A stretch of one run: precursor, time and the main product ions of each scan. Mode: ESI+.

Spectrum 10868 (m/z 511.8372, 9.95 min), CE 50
66.8147   0.827
67.3839   0.860
74.6707   0.807
77.8363   1.000
278.5432   0.904

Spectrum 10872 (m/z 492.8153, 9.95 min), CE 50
63.2828   0.873
65.8867   0.914
94.5415   0.825
255.0630   0.896
481.9592   1.000

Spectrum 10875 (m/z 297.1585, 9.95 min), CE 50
59.0604   1.000
62.2760   0.342
73.6471   0.344
290.9341   0.320

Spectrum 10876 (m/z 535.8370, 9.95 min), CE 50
134.9271   0.814
510.4990   1.000

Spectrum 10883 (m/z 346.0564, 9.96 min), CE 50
125.8332   0.218
128.9871   1.000
155.9976   0.321
157.0057   0.362
174.0087   0.330
256.0609   0.290
293.2816   0.249

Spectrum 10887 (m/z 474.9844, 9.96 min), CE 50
56.6719   0.776
61.5944   0.897
61.6303   0.817
141.6634   0.779
202.6177   1.000

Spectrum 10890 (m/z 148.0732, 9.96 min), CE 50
84.0443   0.396
85.0476   1.000
102.0745   0.042
131.0535   0.523

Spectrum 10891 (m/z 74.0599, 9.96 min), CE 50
46.0651   1.000
74.0600   0.069

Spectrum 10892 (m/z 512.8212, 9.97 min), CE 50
59.4509   0.906
376.7047   1.000
452.0712   0.958

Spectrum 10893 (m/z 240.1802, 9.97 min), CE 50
80.0419   0.597
88.0755   1.000
170.9424   0.575
222.8708   0.561

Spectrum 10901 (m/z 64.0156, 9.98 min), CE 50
43.0506   0.985
50.7897   0.971
54.7847   0.941
60.6563   1.000

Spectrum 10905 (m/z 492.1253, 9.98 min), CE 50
100.9082   0.696
119.0858   0.615
128.9878   1.000
195.0233   0.688
256.0640   0.668
381.2690   0.691

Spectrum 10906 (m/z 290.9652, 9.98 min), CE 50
59.8820   0.936
64.1068   1.000
72.8535   0.847
79.6697   0.936
86.3674   0.865
88.9169   0.962
152.1281   0.835
159.6826   0.832
179.5860   0.920

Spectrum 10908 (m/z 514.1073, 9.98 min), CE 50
54.9204   0.270
159.9834   0.324
168.9435   0.507
177.9801   0.373
195.9922   0.344
196.9750   0.588
197.9834   0.362
240.9896   1.000
261.7152   0.341
324.0515   0.615
369.0467   0.784

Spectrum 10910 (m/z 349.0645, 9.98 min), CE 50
52.9278   0.126
81.9465   0.130
116.0010   0.277
159.0065   1.000
200.0326   0.174

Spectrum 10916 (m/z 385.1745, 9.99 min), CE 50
84.5880   0.133
92.3504   0.142
147.0762   0.179
239.1050   1.000

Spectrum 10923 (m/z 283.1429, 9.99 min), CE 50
52.0737   0.379
147.1371   0.342
154.1321   0.328
239.1055   1.000

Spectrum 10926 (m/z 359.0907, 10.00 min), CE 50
105.0914   0.067
133.6051   0.067
191.0399   1.000

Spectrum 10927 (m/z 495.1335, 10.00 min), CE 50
147.9137   0.408
159.0059   1.000
314.0643   0.512
410.4054   0.396

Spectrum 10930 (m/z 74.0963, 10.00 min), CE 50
46.0650   0.108
74.0963   1.000

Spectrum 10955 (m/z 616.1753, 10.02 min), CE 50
108.8772   0.097
483.1274   0.191
497.1425   0.591
498.1493   0.815
536.9064   0.117
557.1646   0.551
616.1747   1.000

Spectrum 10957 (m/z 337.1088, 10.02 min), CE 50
62.0606   0.722
183.0454   0.779
191.0415   1.000
220.0316   0.751

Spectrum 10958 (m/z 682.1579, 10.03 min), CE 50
84.0685   0.428
151.8329   0.497
191.0405   0.986
245.9442   1.000
246.9496   0.458
284.6875   0.538
301.9558   0.887
318.9847   0.585
341.0143   0.424
347.0147   0.842
355.9900   0.924
374.0010   0.799
391.0275   0.725
578.2002   0.547

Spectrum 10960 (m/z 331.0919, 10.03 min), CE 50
56.9648   0.286
124.0071   1.000
136.0648   0.210
142.0179   0.736
185.0240   0.292
203.0339   0.646
226.0492   0.400

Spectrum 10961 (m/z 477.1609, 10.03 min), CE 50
63.9590   0.844
67.7299   0.863
90.0569   1.000
151.2046   0.835
259.7372   0.955
306.5701   0.961

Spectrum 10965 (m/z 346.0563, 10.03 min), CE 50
84.0445   0.186
110.9768   0.183
128.0030   0.193
128.9878   1.000
155.9982   0.521
157.0058   0.410
170.0137   0.238
174.0092   0.299
197.0240   0.232
239.0326   0.178
256.0645   0.323
259.0283   0.242

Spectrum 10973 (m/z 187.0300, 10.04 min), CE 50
43.4724   0.324
100.2682   0.367
118.9671   0.851
119.9758   1.000
124.0497   0.419

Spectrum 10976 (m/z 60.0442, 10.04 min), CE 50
43.0178   0.359
60.0443   1.000

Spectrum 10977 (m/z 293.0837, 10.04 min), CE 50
58.9993   0.710
70.6856   0.798
91.0224   0.703
286.6805   0.676
293.0827   1.000

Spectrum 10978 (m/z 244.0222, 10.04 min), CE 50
56.8896   0.575
74.9616   0.625
125.9654   0.464
159.0063   1.000
200.0334   0.583

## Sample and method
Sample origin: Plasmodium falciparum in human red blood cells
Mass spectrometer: Thermo Orbitrap Exploris 240
Health: infected
Time: 12 h
Treatment: vehicle (DMSO)
Material: red blood cells
Strain: PfD7-GFP
Sample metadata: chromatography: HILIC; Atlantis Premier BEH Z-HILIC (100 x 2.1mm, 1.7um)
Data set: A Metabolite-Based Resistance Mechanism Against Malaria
